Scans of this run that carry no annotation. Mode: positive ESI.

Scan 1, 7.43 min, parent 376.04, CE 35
307.96 [100]

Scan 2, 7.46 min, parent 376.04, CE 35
308.00 [100]

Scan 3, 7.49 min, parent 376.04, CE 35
307.98 [100]

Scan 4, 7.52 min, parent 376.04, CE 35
307.97 [100]

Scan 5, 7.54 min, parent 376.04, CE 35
307.98 [100]

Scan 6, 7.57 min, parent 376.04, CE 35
307.98 [100]

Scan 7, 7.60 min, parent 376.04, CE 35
307.99 [100]

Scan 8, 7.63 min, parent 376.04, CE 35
307.96 [100]

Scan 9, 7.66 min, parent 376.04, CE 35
307.98 [100]

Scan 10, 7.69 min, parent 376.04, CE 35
307.95 [100]

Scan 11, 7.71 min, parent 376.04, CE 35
308.00 [100]

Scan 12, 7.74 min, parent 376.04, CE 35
307.97 [100]

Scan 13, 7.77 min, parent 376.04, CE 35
307.95 [100]

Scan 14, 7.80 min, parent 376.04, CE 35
308.03 [100]

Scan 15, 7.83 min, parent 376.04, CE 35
307.99 [100]

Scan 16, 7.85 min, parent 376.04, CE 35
307.95 [100]

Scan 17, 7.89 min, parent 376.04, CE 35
307.98 [100]

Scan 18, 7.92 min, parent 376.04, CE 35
307.98 [100]

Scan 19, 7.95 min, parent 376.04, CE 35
307.97 [100]

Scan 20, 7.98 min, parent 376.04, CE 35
307.96 [100]

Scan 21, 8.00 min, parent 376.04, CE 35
307.98 [100]

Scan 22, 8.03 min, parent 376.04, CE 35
307.97 [100]

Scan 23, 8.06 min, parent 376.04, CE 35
307.98 [100]

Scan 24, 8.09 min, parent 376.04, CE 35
307.95 [100]

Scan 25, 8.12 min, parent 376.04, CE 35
307.98 [100]

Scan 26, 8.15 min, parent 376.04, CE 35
307.98 [100]

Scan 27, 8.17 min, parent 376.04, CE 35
308.00 [100]

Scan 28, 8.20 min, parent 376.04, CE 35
307.99 [100]

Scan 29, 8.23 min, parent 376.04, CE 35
307.95 [100]

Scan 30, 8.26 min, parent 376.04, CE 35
307.97 [100]

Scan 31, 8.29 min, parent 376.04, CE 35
307.98 [100]

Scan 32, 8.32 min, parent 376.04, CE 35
308.00 [100]

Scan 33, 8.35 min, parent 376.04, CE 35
307.96 [100]

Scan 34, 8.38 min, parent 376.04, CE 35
307.98 [100]

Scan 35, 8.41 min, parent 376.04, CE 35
307.94 [100]

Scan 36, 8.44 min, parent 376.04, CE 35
307.96 [100]

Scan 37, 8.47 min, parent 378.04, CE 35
309.97 [100]

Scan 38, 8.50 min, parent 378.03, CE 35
310.01 [100]

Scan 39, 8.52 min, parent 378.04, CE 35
309.96 [100]

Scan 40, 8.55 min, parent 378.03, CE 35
309.94 [100]

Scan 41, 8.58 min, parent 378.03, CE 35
309.98 [100]

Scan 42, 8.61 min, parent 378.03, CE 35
309.97 [100]

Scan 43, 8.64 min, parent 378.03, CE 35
309.96 [100]

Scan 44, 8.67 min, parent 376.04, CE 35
308.00 [100]

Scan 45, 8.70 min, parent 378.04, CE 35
309.95 [100]

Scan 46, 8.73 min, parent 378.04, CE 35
309.97 [100]

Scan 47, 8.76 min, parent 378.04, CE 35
309.95 [100]

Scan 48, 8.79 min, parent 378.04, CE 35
309.96 [100]

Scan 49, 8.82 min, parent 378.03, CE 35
309.95 [100]

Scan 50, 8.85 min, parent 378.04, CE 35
309.97 [100]

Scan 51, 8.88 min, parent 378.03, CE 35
309.96 [100]

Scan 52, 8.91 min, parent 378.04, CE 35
309.97 [100]

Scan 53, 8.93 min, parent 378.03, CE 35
309.96 [100]

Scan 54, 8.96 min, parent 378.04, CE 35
309.97 [100]

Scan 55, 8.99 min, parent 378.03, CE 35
309.98 [100]

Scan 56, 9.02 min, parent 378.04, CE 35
309.96 [100]

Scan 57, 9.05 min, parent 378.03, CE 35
309.97 [100]

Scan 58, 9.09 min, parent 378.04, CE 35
309.99 [100]

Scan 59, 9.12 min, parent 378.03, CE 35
309.95 [100]

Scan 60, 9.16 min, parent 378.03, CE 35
309.99 [100]

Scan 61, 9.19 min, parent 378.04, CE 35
309.96 [100]

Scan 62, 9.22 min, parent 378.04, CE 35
309.97 [100]

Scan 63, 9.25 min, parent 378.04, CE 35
309.98 [100]

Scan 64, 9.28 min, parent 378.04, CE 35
309.95 [100]

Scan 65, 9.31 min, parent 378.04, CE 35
309.97 [100]

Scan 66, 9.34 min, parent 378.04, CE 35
309.98 [100]

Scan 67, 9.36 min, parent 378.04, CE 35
309.98 [100]

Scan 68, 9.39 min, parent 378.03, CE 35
309.96 [100]

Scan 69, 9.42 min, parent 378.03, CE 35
309.97 [100]

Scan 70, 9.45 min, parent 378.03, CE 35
309.96 [100]

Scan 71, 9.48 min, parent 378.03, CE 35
309.99 [100]

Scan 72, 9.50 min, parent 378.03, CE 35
309.96 [100]

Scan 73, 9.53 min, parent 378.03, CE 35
309.95 [100]

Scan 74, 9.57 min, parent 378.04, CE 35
309.98 [100]

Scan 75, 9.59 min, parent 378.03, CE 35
309.96 [100]

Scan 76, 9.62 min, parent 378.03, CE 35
309.97 [100]

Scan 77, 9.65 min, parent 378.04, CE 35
309.97 [100]

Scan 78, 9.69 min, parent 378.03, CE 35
309.94 [100]

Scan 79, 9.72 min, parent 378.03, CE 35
309.98 [100]

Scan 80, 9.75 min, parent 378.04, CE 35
309.96 [100]

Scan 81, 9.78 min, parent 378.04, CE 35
309.98 [100]

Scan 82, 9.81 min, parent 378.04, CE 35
310.00 [100]

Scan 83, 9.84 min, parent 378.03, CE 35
309.99 [100]

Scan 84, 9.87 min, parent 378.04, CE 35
309.96 [100]

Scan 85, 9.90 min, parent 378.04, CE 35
309.99 [100]

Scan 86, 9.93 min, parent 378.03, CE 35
309.97 [100]

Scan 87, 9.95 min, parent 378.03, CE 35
309.94 [100]

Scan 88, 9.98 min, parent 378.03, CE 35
309.95 [100]

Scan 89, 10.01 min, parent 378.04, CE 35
309.95 [100]

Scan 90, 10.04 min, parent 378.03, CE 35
309.96 [100]

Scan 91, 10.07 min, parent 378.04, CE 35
309.98 [100]

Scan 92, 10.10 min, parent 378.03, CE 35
310.01 [100]

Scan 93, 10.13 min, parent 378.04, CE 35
309.99 [100]

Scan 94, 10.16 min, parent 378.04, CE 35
309.96 [100]

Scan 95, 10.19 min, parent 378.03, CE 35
309.96 [100]

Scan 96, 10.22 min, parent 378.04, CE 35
310.00 [100]

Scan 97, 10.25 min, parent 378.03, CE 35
309.95 [100]

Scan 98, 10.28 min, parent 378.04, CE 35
309.98 [100]

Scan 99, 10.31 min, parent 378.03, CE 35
309.98 [100]

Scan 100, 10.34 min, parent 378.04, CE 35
309.97 [100]

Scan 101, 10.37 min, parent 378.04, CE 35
309.99 [100]

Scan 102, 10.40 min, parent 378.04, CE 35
309.96 [100]

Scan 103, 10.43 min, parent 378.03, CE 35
309.97 [100]

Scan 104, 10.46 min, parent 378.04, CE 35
309.98 [100]

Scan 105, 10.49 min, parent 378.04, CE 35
309.98 [100]

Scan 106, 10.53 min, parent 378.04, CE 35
309.97 [100]

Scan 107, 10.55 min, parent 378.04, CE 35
309.98 [100]

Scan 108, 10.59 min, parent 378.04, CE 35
309.97 [100]

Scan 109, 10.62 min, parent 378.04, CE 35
310.00 [100]

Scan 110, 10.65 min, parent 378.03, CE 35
309.98 [100]

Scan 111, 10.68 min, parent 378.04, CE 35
309.98 [100]

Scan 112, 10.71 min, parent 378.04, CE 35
309.97 [100]

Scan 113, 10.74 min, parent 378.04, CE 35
310.00 [100]

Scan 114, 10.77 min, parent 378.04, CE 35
309.98 [100]

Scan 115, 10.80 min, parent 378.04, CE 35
309.98 [100]

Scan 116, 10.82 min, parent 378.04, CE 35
309.96 [100]

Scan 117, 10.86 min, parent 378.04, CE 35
309.97 [100]

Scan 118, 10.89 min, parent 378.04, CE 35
309.96 [100]

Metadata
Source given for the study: Jatropha curcas
Instrument: LTQ-FT (Thermo Fisher Scientific)
Run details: isolate: KDRI2022_MSR1_SSP003; organism: Jatropha curcas; tissue: leaf
Study: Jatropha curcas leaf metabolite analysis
